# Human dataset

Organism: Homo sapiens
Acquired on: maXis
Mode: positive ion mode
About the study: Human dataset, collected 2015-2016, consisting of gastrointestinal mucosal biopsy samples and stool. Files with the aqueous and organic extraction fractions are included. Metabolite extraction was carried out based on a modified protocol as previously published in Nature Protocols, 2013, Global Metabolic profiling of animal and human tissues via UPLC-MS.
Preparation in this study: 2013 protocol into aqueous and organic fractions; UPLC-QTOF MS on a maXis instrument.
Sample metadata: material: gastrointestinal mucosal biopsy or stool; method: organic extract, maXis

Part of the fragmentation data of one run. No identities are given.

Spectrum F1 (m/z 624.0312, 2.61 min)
* 393.968, 3
* 455.986, 2
* 475.990, 3
* 477.988, 4
* 540.004, 12
* 558.014, 3
* 622.029, 100
* 624.031, 3

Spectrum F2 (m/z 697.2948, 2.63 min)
* 120.079, 52
* 130.058, 12
* 136.074, 14
* 146.063, 12
* 155.082, 12
* 158.090, 10
* 174.056, 16
* 175.117, 34
* 185.087, 15
* 201.122, 12
* 202.122, 12
* 227.110, 12
* 235.108, 33
* 241.077, 12
* 262.153, 9
* 277.126, 11
* 289.080, 30
* 314.181, 10
* 354.205, 10
* 386.177, 11
* 392.189, 39
* 398.209, 9
* 399.189, 12
* 409.216, 50
* 436.144, 11
* 490.213, 10
* 679.299, 11
* 697.295, 100

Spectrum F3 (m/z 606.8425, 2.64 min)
* 127.086, 82
* 129.101, 71
* 147.109, 40
* 155.081, 100
* 169.131, 57
* 187.105, 42
* 197.126, 42
* 201.122, 79
* 211.144, 37
* 212.103, 42
* 215.101, 35
* 217.080, 58
* 226.155, 59
* 229.117, 36
* 240.098, 38
* 248.101, 34
* 248.161, 39
* 284.133, 33
* 284.163, 36
* 314.191, 36
* 330.164, 46
* 361.239, 38
* 396.213, 46
* 413.202, 60
* 444.260, 66
* 492.291, 68
* 492.796, 53
* 526.285, 44

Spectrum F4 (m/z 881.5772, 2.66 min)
* 147.111, 17
* 213.155, 17
* 242.147, 21
* 244.164, 32
* 260.154, 14
* 265.085, 12
* 271.176, 12
* 284.193, 13
* 299.170, 24
* 313.185, 69
* 326.233, 12
* 357.250, 25
* 384.256, 20
* 397.278, 17
* 402.160, 16
* 412.254, 55
* 413.192, 13
* 413.253, 19
* 470.328, 13
* 508.316, 12
* 510.359, 14
* 515.241, 12
* 525.336, 61
* 526.335, 29
* 615.319, 13
* 623.647, 12
* 638.417, 18
* 881.576, 100

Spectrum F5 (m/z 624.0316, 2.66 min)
* 393.969, 3
* 413.974, 2
* 455.984, 3
* 475.991, 2
* 477.987, 4
* 540.004, 12
* 558.014, 4
* 622.029, 100
* 624.031, 2

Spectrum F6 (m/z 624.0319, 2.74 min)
* 393.969, 3
* 455.986, 2
* 475.992, 3
* 477.988, 4
* 540.004, 12
* 558.015, 4
* 622.029, 100
* 624.032, 2

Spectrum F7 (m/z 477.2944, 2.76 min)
* 127.084, 10
* 129.100, 7
* 130.083, 7
* 147.109, 13
* 155.077, 48
* 156.079, 6
* 157.128, 4
* 159.072, 7
* 183.144, 6
* 187.066, 10
* 199.175, 82
* 200.179, 13
* 218.144, 17
* 227.169, 34
* 243.130, 6
* 256.123, 15
* 284.116, 100
* 285.120, 14
* 300.147, 9
* 307.670, 5
* 331.229, 8
* 355.151, 4
* 369.203, 16
* 397.197, 25
* 398.202, 6
* 440.240, 8
* 468.234, 10
* 469.236, 4

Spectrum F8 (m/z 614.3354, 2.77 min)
* 123.035, 18
* 129.100, 16
* 155.081, 17
* 156.006, 17
* 156.076, 17
* 159.087, 24
* 170.095, 16
* 171.069, 16
* 181.079, 37
* 183.059, 44
* 184.061, 20
* 185.087, 17
* 197.111, 21
* 201.112, 18
* 258.142, 17
* 285.015, 27
* 301.109, 16
* 311.171, 22
* 313.153, 100
* 321.126, 50
* 325.153, 20
* 326.160, 28
* 327.172, 22
* 329.148, 47
* 329.184, 40
* 330.149, 17
* 341.149, 21
* 355.187, 16

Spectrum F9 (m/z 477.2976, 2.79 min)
* 110.070, 11
* 120.079, 20
* 127.083, 16
* 129.098, 27
* 136.071, 19
* 153.104, 14
* 155.079, 44
* 159.073, 15
* 183.148, 14
* 187.070, 12
* 199.175, 56
* 200.178, 13
* 215.134, 13
* 218.147, 15
* 227.171, 17
* 230.147, 12
* 231.105, 13
* 243.131, 14
* 249.154, 12
* 256.125, 20
* 268.157, 14
* 279.114, 24
* 284.118, 100
* 285.119, 17
* 369.207, 14
* 397.201, 23
* 440.242, 14
* 468.240, 13

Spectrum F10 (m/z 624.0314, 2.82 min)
* 393.968, 3
* 475.992, 3
* 477.987, 4
* 540.004, 11
* 558.014, 4
* 622.028, 100
* 624.031, 2

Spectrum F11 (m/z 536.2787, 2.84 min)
* 110.072, 19
* 120.079, 53
* 129.103, 21
* 130.062, 30
* 132.081, 29
* 141.100, 19
* 147.113, 21
* 148.115, 15
* 158.095, 18
* 169.097, 15
* 171.112, 15
* 172.113, 20
* 174.088, 15
* 181.094, 46
* 201.119, 30
* 206.097, 36
* 230.150, 25
* 233.161, 18
* 245.128, 16
* 248.158, 41
* 251.120, 100
* 279.117, 41
* 280.123, 17
* 331.195, 15
* 341.180, 16
* 446.260, 26
* 447.259, 30
* 449.261, 16

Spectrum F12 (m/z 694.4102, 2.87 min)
* 120.081, 18
* 129.102, 26
* 141.101, 17
* 177.096, 15
* 183.068, 16
* 183.152, 16
* 184.073, 24
* 185.093, 14
* 185.165, 62
* 199.106, 29
* 202.087, 21
* 213.083, 22
* 213.158, 100
* 226.149, 24
* 227.100, 33
* 231.165, 16
* 269.155, 15
* 278.111, 19
* 281.217, 16
* 283.172, 21
* 295.153, 15
* 303.177, 15
* 325.180, 19
* 407.711, 15
* 443.260, 14
* 524.340, 14
* 589.312, 15
* 602.012, 15
